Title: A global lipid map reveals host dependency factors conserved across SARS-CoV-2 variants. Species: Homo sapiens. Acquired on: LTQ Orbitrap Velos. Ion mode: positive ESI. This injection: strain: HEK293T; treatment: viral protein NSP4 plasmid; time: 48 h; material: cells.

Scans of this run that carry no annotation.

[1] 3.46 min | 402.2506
119.1004: 27 | 129.1068: 32 | 147.1396: 14 | 259.1834: 16 | 276.1984: 15 | 278.3314: 16 | 311.3425: 22 | 315.2120: 19 | 317.0272: 21 | 320.2942: 54 | 336.7245: 14 | 342.3650: 38 | 343.2632: 38 | 344.3275: 72 | 348.2990: 32 | 356.3185: 38 | 366.2836: 58 | 367.2935: 24 | 384.3759: 59 | 385.3638: 100 | 392.2579: 18 | 395.0712: 30

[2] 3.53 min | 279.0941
89.0367: 31 | 107.0923: 2 | 128.9574: 6 | 133.0870: 33 | 149.0459: 10 | 151.0692: 9 | 161.1416: 4 | 173.1366: 37 | 177.1669: 30 | 191.1661: 3 | 195.0550: 100 | 205.0424: 15 | 209.1521: 4 | 217.1160: 7 | 223.1259: 5 | 235.2099: 5 | 236.9985: 3 | 243.0490: 7 | 251.2816: 2 | 261.1968: 22 | 262.1344: 2

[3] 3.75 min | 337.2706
136.1310: 14 | 152.1665: 15 | 165.1165: 21 | 176.0417: 16 | 203.1736: 33 | 221.2413: 13 | 225.1990: 10 | 235.0500: 12 | 254.0746: 22 | 256.0225: 17 | 261.0907: 21 | 263.2503: 32 | 271.0222: 12 | 276.2435: 17 | 277.0219: 29 | 278.2768: 23 | 279.1143: 37 | 294.0792: 29 | 295.2458: 12 | 302.2141: 50 | 319.2555: 100 | 320.2288: 15

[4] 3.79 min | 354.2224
103.1164: 78 | 118.0693: 23 | 161.1450: 9 | 165.1024: 9 | 174.9298: 21 | 184.1374: 11 | 200.2044: 100 | 209.1175: 20 | 218.2222: 8 | 244.1630: 9 | 265.2776: 20 | 266.2574: 13 | 272.2154: 88 | 294.2297: 12 | 295.1375: 29 | 308.2388: 22 | 309.2857: 22 | 318.3353: 11 | 319.3526: 58 | 326.1848: 8 | 336.1291: 68 | 337.2208: 45

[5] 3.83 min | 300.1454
100.1146: 2 | 121.0974: 8 | 162.9843: 4 | 181.2047: 5 | 190.1599: 3 | 198.9685: 11 | 200.1874: 11 | 201.2109: 8 | 217.2034: 7 | 218.1378: 5 | 230.1840: 12 | 240.1755: 7 | 243.8590: 9 | 254.2866: 100 | 255.3073: 17 | 258.9806: 4 | 263.2950: 6 | 264.2742: 16 | 270.2657: 6 | 281.3416: 65 | 283.1797: 55

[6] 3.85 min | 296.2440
104.0460: 3 | 129.0421: 5 | 145.1021: 4 | 165.1879: 10 | 167.2142: 2 | 168.0901: 5 | 179.1743: 5 | 210.7781: 9 | 215.0868: 3 | 222.1948: 7 | 227.1761: 3 | 234.9937: 3 | 236.1440: 19 | 240.1774: 6 | 243.3072: 6 | 254.0982: 10 | 260.3058: 25 | 278.2921: 70 | 279.2438: 100

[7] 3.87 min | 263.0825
104.9925: 14 | 128.9343: 1 | 263.0822: 100

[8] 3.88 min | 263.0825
105.0831: 100 | 109.0442: 13 | 121.1292: 15 | 122.0918: 15 | 151.1082: 26 | 152.0643: 24 | 157.1826: 12 | 165.1007: 30 | 176.9924: 4 | 179.1690: 30 | 185.1732: 48 | 192.1377: 84 | 197.2378: 78 | 203.1964: 4 | 204.8687: 12 | 221.1899: 46 | 235.2499: 42 | 246.2293: 34

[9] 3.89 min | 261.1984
159.9904: 1 | 178.9597: 1 | 233.0726: 1 | 261.1970: 100

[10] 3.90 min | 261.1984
106.9590: 6 | 154.9790: 18 | 164.8658: 3 | 171.1699: 7 | 173.0375: 28 | 179.0342: 30 | 189.2341: 14 | 204.1625: 25 | 211.0805: 14 | 216.0109: 23 | 218.2582: 9 | 233.1927: 3 | 242.1348: 22 | 243.1982: 100

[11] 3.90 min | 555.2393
135.0113: 9 | 191.1716: 10 | 264.2958: 14 | 271.0787: 12 | 285.2390: 33 | 311.1557: 40 | 365.3342: 22 | 395.2897: 15 | 403.3955: 19 | 405.4026: 21 | 421.2633: 25 | 440.2820: 11 | 453.1212: 9 | 454.4259: 13 | 473.1985: 32 | 494.8293: 17 | 495.4896: 11 | 496.7290: 16 | 497.4105: 10 | 511.1495: 38 | 537.6099: 100 | 545.8394: 12

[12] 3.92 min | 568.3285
209.1279: 28 | 229.7882: 8 | 308.1234: 17 | 329.7603: 11 | 344.1577: 9 | 355.3127: 9 | 383.3033: 23 | 383.9442: 13 | 430.4742: 14 | 450.3981: 9 | 483.3580: 7 | 484.3887: 8 | 493.3714: 100 | 494.2686: 7 | 495.2463: 11 | 496.8797: 12 | 503.2569: 37 | 503.9396: 10 | 537.6622: 18 | 550.4909: 34 | 551.5140: 49 | 559.4046: 47

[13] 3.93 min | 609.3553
221.1275: 31 | 283.2560: 38 | 311.7628: 21 | 335.1979: 38 | 339.3859: 19 | 343.4198: 32 | 353.0783: 20 | 354.9868: 48 | 373.3882: 17 | 435.3919: 18 | 442.2788: 18 | 454.3147: 21 | 471.4043: 100 | 491.2012: 30 | 500.9792: 44 | 519.2749: 27 | 527.0681: 54 | 547.1021: 38 | 549.2209: 56 | 550.9571: 69 | 591.3222: 38 | 592.4191: 61

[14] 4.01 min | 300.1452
103.9345: 1 | 113.0616: 1 | 157.0768: 1 | 165.8332: 1 | 204.9848: 1 | 217.1019: 2 | 227.9097: 1 | 238.2193: 1 | 268.2663: 1 | 282.2456: 1 | 300.1455: 100

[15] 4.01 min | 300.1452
100.0649: 3 | 115.1501: 6 | 122.1258: 2 | 168.1931: 4 | 195.1278: 3 | 213.2368: 3 | 214.9930: 3 | 217.1346: 11 | 236.2523: 3 | 238.1805: 100 | 253.2589: 3 | 254.1350: 7 | 261.2647: 3 | 269.3097: 7 | 272.3032: 2 | 273.3114: 3 | 281.2893: 16 | 283.2981: 6 | 290.6874: 4

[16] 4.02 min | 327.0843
98.9844: 15 | 116.0707: 54 | 128.9536: 2 | 185.0961: 2 | 194.0096: 100 | 238.0357: 2 | 282.2432: 27

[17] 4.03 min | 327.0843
98.9559: 3 | 113.0822: 4 | 116.1300: 100 | 133.0470: 3 | 175.0860: 17 | 185.1462: 5 | 193.9861: 91 | 197.1155: 4 | 238.0790: 2 | 239.1728: 3 | 247.3056: 2 | 251.0085: 50 | 267.2581: 6 | 271.2268: 2 | 281.3480: 2 | 282.3047: 51 | 284.3473: 3 | 309.2669: 24 | 310.3808: 3

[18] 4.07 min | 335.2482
166.0066: 3 | 238.2171: 100 | 274.1939: 87 | 299.2714: 8 | 335.2473: 26

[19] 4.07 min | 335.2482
238.2555: 16 | 274.2144: 100 | 274.8182: 3 | 299.3282: 22 | 317.2446: 5

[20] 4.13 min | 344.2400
112.0632: 2 | 242.0017: 4 | 265.3086: 10 | 282.3097: 59 | 283.2532: 100 | 285.2478: 4 | 298.7520: 6 | 312.3387: 7 | 326.3827: 23 | 327.1974: 24 | 327.8096: 5

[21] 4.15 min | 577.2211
157.1502: 29 | 193.1504: 28 | 239.2006: 81 | 247.2211: 30 | 256.3143: 37 | 279.7530: 33 | 324.0099: 33 | 362.9970: 30 | 425.8394: 54 | 431.4362: 31 | 470.2733: 57 | 483.2297: 33 | 495.2370: 75 | 501.1474: 36 | 516.9453: 100 | 532.3268: 31 | 537.4963: 29 | 541.4438: 39 | 542.5912: 28 | 559.2641: 95 | 560.5361: 89 | 564.0332: 62

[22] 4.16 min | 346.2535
117.1464: 7 | 119.1447: 12 | 120.1269: 4 | 135.0431: 4 | 200.1307: 100 | 212.1551: 16 | 213.1419: 19 | 213.8678: 6 | 256.1925: 7 | 264.2654: 10 | 266.3065: 6 | 284.2244: 82 | 285.2590: 77 | 286.0247: 7 | 287.2502: 13 | 300.3574: 12 | 304.3536: 8 | 305.2115: 4 | 311.2871: 14 | 327.2532: 26 | 328.3790: 55 | 329.1616: 10

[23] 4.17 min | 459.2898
133.1298: 2 | 239.0841: 12 | 295.1981: 67 | 297.0725: 2 | 339.1877: 4 | 383.6862: 8 | 384.3536: 14 | 398.3089: 3 | 399.4081: 11 | 401.1392: 100 | 402.1600: 3 | 427.1873: 4 | 430.4901: 2 | 441.4045: 15 | 442.4272: 56

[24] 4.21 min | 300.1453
90.0852: 1 | 101.1367: 1 | 132.0938: 1 | 133.0648: 2 | 154.1594: 1 | 177.7862: 1 | 238.2168: 4 | 239.2199: 4 | 247.1483: 1 | 268.2630: 2 | 283.2892: 1 | 284.7897: 1 | 297.8377: 1 | 300.1451: 100

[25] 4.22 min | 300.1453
188.0713: 4 | 192.9939: 3 | 199.0086: 4 | 218.1229: 6 | 232.8564: 2 | 238.1905: 100 | 239.2071: 40 | 240.1804: 2 | 243.3062: 2 | 244.0725: 6 | 254.2734: 8 | 255.2058: 8 | 264.2761: 6 | 268.2107: 22 | 282.2758: 52 | 283.2019: 35

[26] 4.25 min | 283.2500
59.0382: 11 | 89.0409: 12 | 97.0210: 6 | 116.1020: 43 | 133.0560: 22 | 135.1787: 5 | 155.1805: 6 | 163.1538: 14 | 169.1870: 16 | 177.1748: 32 | 194.1830: 8 | 199.2010: 13 | 201.1399: 12 | 201.9641: 11 | 203.2352: 6 | 213.0969: 16 | 223.1946: 7 | 225.2625: 11 | 227.1864: 7 | 241.2540: 5 | 265.2314: 100 | 266.1032: 16

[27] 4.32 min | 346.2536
91.0457: 3 | 118.0428: 14 | 119.0671: 3 | 120.1335: 5 | 200.1315: 100 | 201.0720: 13 | 213.2045: 2 | 214.1610: 2 | 264.1637: 82 | 265.1830: 24 | 285.2468: 22 | 288.3366: 2 | 289.0812: 3 | 325.6741: 3 | 329.3636: 15

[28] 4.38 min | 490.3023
175.2270: 10 | 230.2437: 23 | 236.2700: 16 | 307.3278: 10 | 326.2116: 18 | 357.1463: 10 | 358.9299: 33 | 390.3612: 15 | 391.2602: 9 | 398.0266: 13 | 401.3521: 10 | 403.4519: 11 | 406.1906: 9 | 408.2751: 19 | 432.1985: 8 | 444.3506: 9 | 445.1571: 11 | 455.3167: 40 | 471.4039: 11 | 472.2591: 49 | 473.3495: 100 | 479.4909: 22

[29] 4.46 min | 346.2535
102.1387: 8 | 111.0751: 4 | 118.0832: 5 | 131.1035: 4 | 153.0277: 4 | 167.0881: 5 | 200.1992: 24 | 203.2295: 6 | 212.0714: 4 | 213.1583: 5 | 226.2710: 28 | 250.1740: 5 | 264.2172: 100 | 284.3021: 56 | 286.2342: 20 | 287.1932: 10 | 288.1338: 7 | 292.3156: 6 | 305.0288: 25 | 317.2527: 5 | 327.2812: 12 | 328.3504: 28

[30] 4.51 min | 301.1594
123.1116: 3 | 145.1518: 4 | 171.1784: 2 | 212.1769: 3 | 214.2389: 2 | 219.0221: 3 | 223.2455: 9 | 235.2280: 2 | 240.2655: 100 | 241.1971: 4 | 254.7776: 3 | 259.3069: 2 | 266.1367: 3 | 284.2621: 24
